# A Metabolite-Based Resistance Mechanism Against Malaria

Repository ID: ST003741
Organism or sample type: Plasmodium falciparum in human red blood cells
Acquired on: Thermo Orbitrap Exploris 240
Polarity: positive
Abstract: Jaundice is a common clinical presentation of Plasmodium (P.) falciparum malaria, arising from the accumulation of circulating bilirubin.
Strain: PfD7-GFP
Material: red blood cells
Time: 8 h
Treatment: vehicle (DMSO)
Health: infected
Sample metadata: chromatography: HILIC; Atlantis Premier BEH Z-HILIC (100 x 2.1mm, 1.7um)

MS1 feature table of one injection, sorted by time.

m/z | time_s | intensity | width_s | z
85.0758 | 1 | 2.1e5 | 2 | -
98.0710 | 1 | 7.3e4 | 2 | -
616.1754 | 2 | 2.4e5 | 3 | 1
393.3386 | 11 | 1.2e5 | 38 | -
273.1383 | 12 | 1.4e5 | 41 | 1
287.1539 | 15 | 8.2e4 | 41 | -
776.2310 | 42 | 8.7e4 | 4 | -
554.1752 | 43 | 3.4e5 | 5 | 1
663.4526 | 43 | 3.1e5 | 5 | 1
628.1939 | 43 | 2.7e5 | 4 | 1
707.4900 | 43 | 2.0e5 | 5 | 1
721.5057 | 43 | 1.7e5 | 5 | 1
702.2125 | 43 | 1.6e5 | 4 | 1
371.1007 | 43 | 8.3e4 | 5 | -
448.2900 | 44 | 2.8e5 | 5 | 1
403.2321 | 44 | 2.6e5 | 5 | 1
593.4414 | 44 | 2.1e5 | 5 | 2
659.4804 | 44 | 2.0e5 | 5 | 2
637.4673 | 44 | 1.9e5 | 6 | 2
615.4542 | 44 | 1.8e5 | 6 | 2
571.4284 | 44 | 1.6e5 | 5 | 2
703.5065 | 44 | 1.6e5 | 5 | 2
557.4126 | 44 | 1.6e5 | 6 | 2
549.4153 | 44 | 1.5e5 | 6 | 2
681.9951 | 44 | 1.5e5 | 5 | -
601.4388 | 44 | 1.4e5 | 6 | 2
725.5198 | 44 | 1.3e5 | 5 | 2
425.2141 | 44 | 1.3e5 | 5 | -
535.3995 | 44 | 1.3e5 | 6 | 2
750.4056 | 44 | 1.2e5 | 6 | 1
667.4781 | 44 | 1.1e5 | 6 | 2
406.2795 | 44 | 1.1e5 | 5 | -
491.3734 | 44 | 9.9e4 | 5 | -
527.4022 | 44 | 9.7e4 | 5 | -
505.3891 | 44 | 8.3e4 | 6 | -
556.3429 | 44 | 7.4e4 | 5 | -
441.1880 | 44 | 7.2e4 | 5 | -
711.5032 | 44 | 7.0e4 | 5 | 2
463.1301 | 44 | 6.7e4 | 4 | -
502.3157 | 45 | 5.3e5 | 6 | 1
394.3523 | 45 | 3.7e5 | 6 | 1
424.3628 | 45 | 3.7e5 | 6 | 1
468.3888 | 45 | 3.0e5 | 5 | 1
512.4150 | 45 | 2.4e5 | 6 | 1
267.1717 | 45 | 2.0e5 | 6 | 1
556.4411 | 45 | 1.8e5 | 6 | 1
600.4673 | 45 | 1.7e5 | 5 | 1
579.4258 | 45 | 1.4e5 | 6 | 2
623.4517 | 45 | 1.3e5 | 5 | 2
485.2891 | 45 | 1.3e5 | 6 | -
645.4649 | 45 | 1.2e5 | 5 | 2
644.4935 | 45 | 1.1e5 | 6 | -
496.4202 | 45 | 1.0e5 | 17 | -
681.4951 | 45 | 9.3e4 | 6 | -
747.5325 | 45 | 9.2e4 | 6 | 2
513.3866 | 45 | 9.1e4 | 6 | 2
540.4462 | 45 | 8.7e4 | 6 | -
689.4910 | 45 | 8.4e4 | 6 | 2
485.3555 | 45 | 7.7e4 | 5 | -
325.2006 | 45 | 7.4e4 | 6 | -
769.5456 | 45 | 7.2e4 | 5 | 2
732.5454 | 45 | 7.0e4 | 4 | -
363.3099 | 45 | 6.9e4 | 6 | -
688.5194 | 45 | 6.9e4 | 5 | -
380.3366 | 46 | 3.6e5 | 6 | 1
319.2839 | 46 | 2.6e5 | 5 | 1
308.2791 | 46 | 2.6e5 | 5 | -
364.3417 | 46 | 2.5e5 | 6 | 1
438.3783 | 46 | 2.4e5 | 10 | 1
291.2526 | 46 | 1.4e5 | 5 | -
667.4417 | 46 | 1.2e5 | 6 | 2
433.1990 | 46 | 1.2e5 | 6 | -
296.2580 | 46 | 1.1e5 | 6 | -
486.2649 | 46 | 9.9e4 | 5 | -
322.2948 | 46 | 9.6e4 | 5 | -
352.3053 | 46 | 9.2e4 | 7 | -
371.2552 | 46 | 8.3e4 | 5 | -
355.2814 | 46 | 7.8e4 | 5 | -
280.2631 | 46 | 7.3e4 | 6 | -
283.1437 | 46 | 7.2e4 | 4 | -
358.2947 | 46 | 6.9e4 | 6 | -
329.1492 | 47 | 5.9e5 | 6 | 1
277.2006 | 47 | 5.8e5 | 5 | -
415.2110 | 47 | 5.0e5 | 6 | 1
171.1377 | 47 | 4.1e5 | 5 | -
719.4652 | 47 | 3.9e5 | 6 | 2
322.2583 | 47 | 3.6e5 | 5 | 1
675.4391 | 47 | 3.5e5 | 6 | 2
741.4783 | 47 | 3.3e5 | 6 | 2
763.4910 | 47 | 2.5e5 | 6 | 2
631.4129 | 47 | 2.4e5 | 6 | 2
500.3787 | 47 | 2.4e5 | 5 | 1
609.3999 | 47 | 1.6e5 | 6 | 2
208.0965 | 47 | 1.6e5 | 5 | -
359.1596 | 47 | 1.5e5 | 6 | -
711.4678 | 47 | 1.5e5 | 6 | 2
299.1386 | 47 | 1.5e5 | 6 | -
225.1482 | 47 | 1.4e5 | 4 | -
368.2638 | 47 | 1.2e5 | 6 | -
733.4807 | 47 | 1.2e5 | 6 | 2
